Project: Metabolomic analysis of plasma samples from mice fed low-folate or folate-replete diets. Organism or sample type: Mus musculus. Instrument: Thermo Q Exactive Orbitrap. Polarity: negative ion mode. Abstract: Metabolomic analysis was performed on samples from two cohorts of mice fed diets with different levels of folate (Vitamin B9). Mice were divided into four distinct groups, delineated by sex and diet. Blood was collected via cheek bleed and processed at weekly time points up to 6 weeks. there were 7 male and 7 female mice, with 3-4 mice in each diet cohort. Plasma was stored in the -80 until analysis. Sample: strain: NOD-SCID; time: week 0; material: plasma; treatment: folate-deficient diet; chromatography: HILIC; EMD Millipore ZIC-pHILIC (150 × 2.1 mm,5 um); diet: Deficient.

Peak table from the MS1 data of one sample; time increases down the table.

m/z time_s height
909.555 91 4.2e5
98.510 91 1.7e5
296.086 91 1.4e5
637.309 91 8.2e4
297.085 91 7.8e4
912.574 91 7.6e4
856.513 91 6.2e4
817.508 91 6.0e4
463.290 91 5.6e4
112.985 91 5.2e4
328.156 91 4.2e4
98.398 93 3.4e5
473.283 93 2.9e5
901.369 93 1.9e5
871.541 93 1.8e5
506.272 93 1.3e5
341.005 93 1.1e5
98.396 93 1.0e5
381.204 93 8.5e4
873.551 93 6.0e4
831.508 93 5.5e4
434.310 94 3.2e5
456.275 94 2.9e5
406.278 94 1.6e5
223.799 94 1.1e5
72.703 94 1.1e5
773.540 94 9.8e4
162.983 94 8.8e4
419.258 94 8.3e4
91.064 94 7.7e4
105.043 94 7.2e4
884.544 95 4.9e5
328.286 95 4.5e5
738.512 95 3.9e5
864.544 95 2.7e5
890.560 95 2.3e5
653.304 95 2.2e5
697.296 95 2.2e5
298.276 95 1.9e5
284.296 95 1.8e5
